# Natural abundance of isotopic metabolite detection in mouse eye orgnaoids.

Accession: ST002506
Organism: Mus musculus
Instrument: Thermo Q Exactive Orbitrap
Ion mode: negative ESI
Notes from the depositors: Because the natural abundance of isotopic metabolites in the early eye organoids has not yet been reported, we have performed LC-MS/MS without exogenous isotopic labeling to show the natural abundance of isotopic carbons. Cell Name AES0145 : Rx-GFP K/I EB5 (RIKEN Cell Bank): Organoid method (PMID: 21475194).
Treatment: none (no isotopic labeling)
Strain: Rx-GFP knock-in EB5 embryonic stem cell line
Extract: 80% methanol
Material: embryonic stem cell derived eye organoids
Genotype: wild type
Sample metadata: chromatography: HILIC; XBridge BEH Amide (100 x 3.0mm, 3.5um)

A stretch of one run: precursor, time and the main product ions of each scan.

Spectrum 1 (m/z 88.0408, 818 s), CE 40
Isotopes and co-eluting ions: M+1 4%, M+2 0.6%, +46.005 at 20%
67.9796|1
73.8784|1
81.9917|2
88.0409|100

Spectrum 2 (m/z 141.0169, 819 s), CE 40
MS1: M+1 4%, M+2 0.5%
59.0137|100

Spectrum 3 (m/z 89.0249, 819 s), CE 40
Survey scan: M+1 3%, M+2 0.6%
53.4578|2
60.8516|2
73.4250|2
89.0250|100

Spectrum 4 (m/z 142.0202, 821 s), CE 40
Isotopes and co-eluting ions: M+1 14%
50.4891|1
59.0137|100
60.0171|98
100.7739|1
104.3903|2
105.6636|1

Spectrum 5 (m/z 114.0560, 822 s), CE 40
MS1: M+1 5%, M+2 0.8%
68.0505|1
114.0560|100

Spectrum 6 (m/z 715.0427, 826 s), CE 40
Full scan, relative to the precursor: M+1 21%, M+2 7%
59.0136|25
141.0170|100
223.0193|3

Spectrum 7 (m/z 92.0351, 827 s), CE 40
61.0204|5
74.0240|3
84.8902|2
92.0351|100

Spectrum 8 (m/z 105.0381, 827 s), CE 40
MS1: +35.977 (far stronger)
58.0290|4
61.0204|49
76.0397|100
105.0381|40

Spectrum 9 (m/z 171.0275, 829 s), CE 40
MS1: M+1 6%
89.0248|100

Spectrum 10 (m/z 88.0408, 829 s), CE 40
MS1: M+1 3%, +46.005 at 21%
51.8263|1
57.0047|1
59.6431|1
63.1158|1
67.2368|1
88.0408|100

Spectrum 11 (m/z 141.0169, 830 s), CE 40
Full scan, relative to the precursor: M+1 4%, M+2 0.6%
59.0137|100

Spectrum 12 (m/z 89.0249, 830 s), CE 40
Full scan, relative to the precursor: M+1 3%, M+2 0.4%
57.2090|2
60.1366|2
71.0138|2
89.0249|100

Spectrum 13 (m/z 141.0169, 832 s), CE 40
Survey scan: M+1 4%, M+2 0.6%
51.4466|1
59.0137|100
60.0171|94
63.8680|1
71.7327|1
74.6253|1
77.4519|1
114.3329|1

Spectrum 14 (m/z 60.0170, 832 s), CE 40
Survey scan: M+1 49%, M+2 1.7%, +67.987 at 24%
60.0171|100

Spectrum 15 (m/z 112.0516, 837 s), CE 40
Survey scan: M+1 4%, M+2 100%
68.0014|4
112.0516|100

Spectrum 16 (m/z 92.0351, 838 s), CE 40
61.0203|5
63.2769|2
63.5614|2
92.0351|100

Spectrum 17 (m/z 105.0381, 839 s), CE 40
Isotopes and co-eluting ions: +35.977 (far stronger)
51.9713|2
61.0204|45
76.0397|100
79.9277|3
84.9782|3
99.0236|3
105.0381|48

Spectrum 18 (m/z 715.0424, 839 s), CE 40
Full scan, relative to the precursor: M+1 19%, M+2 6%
59.0137|25
141.0170|100
223.0198|2

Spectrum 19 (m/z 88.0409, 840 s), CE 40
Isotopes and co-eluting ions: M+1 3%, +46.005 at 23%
56.6710|1
62.9885|1
71.3806|1
77.0343|1
88.0409|100

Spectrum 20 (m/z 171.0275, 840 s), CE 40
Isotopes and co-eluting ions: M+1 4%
89.0249|100

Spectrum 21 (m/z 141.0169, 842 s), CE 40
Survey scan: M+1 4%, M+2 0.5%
59.0137|100
61.5992|1

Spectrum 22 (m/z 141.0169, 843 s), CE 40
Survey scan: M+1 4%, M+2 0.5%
59.0137|94
59.9499|1
60.0170|100
60.1896|1
64.5615|1
68.1358|1

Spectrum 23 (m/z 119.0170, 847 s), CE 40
61.0205|11
61.9882|31
62.0945|12
70.0298|100
74.0219|15
77.9700|23
87.8894|14
88.0412|25
91.0591|28

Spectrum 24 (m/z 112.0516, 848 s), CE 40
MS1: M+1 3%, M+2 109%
68.0016|3
112.0516|100

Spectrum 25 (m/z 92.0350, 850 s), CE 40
57.6976|2
59.5576|2
61.0206|4
64.7402|2
67.3264|2
74.0240|3
74.8360|2
92.0351|100

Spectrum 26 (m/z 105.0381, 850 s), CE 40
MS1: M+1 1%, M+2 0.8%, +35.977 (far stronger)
58.0287|3
61.0204|49
76.0397|100
105.0382|45

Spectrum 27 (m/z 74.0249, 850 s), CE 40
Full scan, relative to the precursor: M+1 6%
54.5831|1
57.9932|5
59.0933|1
74.0248|100

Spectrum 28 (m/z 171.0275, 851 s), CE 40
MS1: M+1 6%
89.0249|100

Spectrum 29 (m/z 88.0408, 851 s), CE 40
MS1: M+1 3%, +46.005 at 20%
59.6851|1
62.2733|1
63.4993|1
67.3257|1
72.8015|1
85.8607|1
88.0409|100

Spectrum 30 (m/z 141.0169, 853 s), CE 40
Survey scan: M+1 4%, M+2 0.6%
59.0137|100

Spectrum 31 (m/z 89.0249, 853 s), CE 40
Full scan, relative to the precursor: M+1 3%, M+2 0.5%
51.8507|2
61.1714|2
89.0249|100

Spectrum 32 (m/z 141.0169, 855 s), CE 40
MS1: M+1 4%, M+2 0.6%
51.8606|1
54.1483|1
59.0137|100
60.0171|99
69.0133|2

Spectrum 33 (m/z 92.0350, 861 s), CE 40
61.0204|6
63.9509|2
69.9147|3
92.0351|100

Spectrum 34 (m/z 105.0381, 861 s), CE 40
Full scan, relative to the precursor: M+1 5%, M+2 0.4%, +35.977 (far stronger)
52.0080|3
58.0291|3
60.0126|3
61.0204|41
76.0397|100
103.0856|3
105.0381|40

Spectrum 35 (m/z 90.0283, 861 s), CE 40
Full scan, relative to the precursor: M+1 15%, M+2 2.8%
68.7530|2
79.1294|2
84.9327|2
90.0283|100

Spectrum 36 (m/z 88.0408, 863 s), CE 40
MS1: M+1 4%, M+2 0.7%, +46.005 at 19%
56.9040|1
58.9654|2
66.4090|1
81.7601|2
88.0408|100

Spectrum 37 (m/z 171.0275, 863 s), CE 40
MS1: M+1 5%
89.0249|100

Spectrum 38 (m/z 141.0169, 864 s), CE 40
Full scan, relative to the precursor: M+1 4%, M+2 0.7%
59.0137|100

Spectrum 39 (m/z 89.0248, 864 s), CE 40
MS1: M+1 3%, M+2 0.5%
54.6533|2
57.6061|2
89.0249|100

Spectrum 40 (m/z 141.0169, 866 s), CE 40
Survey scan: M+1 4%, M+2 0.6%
59.0137|100
59.0369|1
60.0171|100
98.0804|2
126.9775|1

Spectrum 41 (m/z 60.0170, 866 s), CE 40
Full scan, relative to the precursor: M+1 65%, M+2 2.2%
60.0171|100

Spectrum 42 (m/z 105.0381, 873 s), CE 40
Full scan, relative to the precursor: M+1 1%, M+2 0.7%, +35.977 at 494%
58.0288|8
61.0204|42
76.0397|100
105.0381|39

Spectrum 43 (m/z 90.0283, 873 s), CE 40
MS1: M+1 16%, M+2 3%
70.9439|2
86.1210|2
90.0284|100

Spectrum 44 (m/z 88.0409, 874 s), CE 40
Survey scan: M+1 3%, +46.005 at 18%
70.4951|1
77.3174|1
88.0409|100

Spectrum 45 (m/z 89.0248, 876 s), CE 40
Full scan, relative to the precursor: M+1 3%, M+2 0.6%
56.4255|2
67.0101|2
78.1862|2
89.0249|100

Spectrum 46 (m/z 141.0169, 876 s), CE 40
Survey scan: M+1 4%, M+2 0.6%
59.0137|100

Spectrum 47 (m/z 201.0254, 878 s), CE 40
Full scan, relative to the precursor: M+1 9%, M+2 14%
59.0137|100
89.0249|1
157.0359|10
201.0259|3

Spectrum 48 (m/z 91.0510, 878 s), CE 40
58.4288|1
59.8605|1
74.4016|1
91.0511|100

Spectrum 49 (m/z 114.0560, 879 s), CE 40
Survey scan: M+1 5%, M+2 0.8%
68.0507|1
114.0560|100

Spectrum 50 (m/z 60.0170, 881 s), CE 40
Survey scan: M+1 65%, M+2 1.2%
60.0171|100

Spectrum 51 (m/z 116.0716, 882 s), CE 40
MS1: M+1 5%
54.6670|1
72.3688|1
73.3382|1
116.0717|100

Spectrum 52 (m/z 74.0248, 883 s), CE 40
57.9932|2
60.0823|1
70.6462|1
74.0248|100

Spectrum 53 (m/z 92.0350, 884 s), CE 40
52.0081|2
61.0205|2
74.0240|3
92.0351|100

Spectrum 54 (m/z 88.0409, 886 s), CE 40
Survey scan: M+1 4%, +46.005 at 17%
54.6068|1
70.2456|1
71.0141|1
73.1439|1
88.0409|100

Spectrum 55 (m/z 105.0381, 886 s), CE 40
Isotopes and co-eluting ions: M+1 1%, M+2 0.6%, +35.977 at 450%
58.0288|2
60.0126|2
61.0204|46
76.0397|100
105.0381|35

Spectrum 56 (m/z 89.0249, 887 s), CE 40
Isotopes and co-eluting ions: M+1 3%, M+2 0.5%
53.2669|2
58.2261|3
75.3882|3
77.2492|2
89.0249|100

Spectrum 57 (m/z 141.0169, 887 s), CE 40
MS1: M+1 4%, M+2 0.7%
59.0137|100

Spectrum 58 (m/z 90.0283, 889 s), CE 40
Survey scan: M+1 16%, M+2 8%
55.9260|2
72.0172|2
82.0631|2
90.0283|100

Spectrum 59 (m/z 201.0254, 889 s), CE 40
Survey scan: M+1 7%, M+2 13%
59.0137|100
89.0252|1
157.0357|9
201.0250|4

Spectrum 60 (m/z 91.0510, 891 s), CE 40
81.8487|1
91.0511|100

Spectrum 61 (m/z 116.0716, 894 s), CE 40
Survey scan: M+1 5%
50.2869|1
60.8861|1
72.5559|1
74.6545|1
90.7969|1
96.7145|1
109.4335|1
116.0717|100

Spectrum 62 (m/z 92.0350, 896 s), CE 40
52.2382|2
87.7979|2
92.0351|100

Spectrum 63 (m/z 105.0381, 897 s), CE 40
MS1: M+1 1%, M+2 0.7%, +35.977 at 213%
58.0288|3
60.0126|5
61.0204|41
76.0397|100
105.0380|42

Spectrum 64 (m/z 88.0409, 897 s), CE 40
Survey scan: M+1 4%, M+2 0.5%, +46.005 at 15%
56.8755|1
68.9923|2
88.0408|100

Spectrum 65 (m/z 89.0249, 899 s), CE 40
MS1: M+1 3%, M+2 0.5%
57.1736|2
89.0249|100

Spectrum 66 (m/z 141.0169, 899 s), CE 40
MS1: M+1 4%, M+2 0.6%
59.0137|100
76.8360|1
118.0365|1
132.9299|1

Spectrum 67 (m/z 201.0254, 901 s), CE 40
59.0136|100
89.0248|1
157.0356|10
201.0258|3

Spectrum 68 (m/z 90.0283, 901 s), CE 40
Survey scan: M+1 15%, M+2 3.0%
72.0173|3
73.8844|2
88.0126|3
90.0283|100

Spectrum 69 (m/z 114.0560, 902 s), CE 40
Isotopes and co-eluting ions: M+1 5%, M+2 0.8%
68.0505|2
114.0560|100

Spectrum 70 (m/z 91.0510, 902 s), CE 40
51.9993|1
74.7398|1
91.0511|100

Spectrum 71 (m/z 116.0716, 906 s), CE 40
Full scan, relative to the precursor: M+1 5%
58.8907|1
60.2575|1
75.7871|1
116.0715|100

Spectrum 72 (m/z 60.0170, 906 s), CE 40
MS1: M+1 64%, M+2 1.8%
60.0171|100

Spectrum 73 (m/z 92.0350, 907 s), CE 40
52.5933|2
57.1634|2
61.0205|4
65.3593|2
74.0241|3
92.0351|100

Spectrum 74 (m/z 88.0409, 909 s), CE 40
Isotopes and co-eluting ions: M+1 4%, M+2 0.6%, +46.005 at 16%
51.5324|1
54.3421|1
55.8911|2
65.6556|1
66.4683|2
88.0408|100
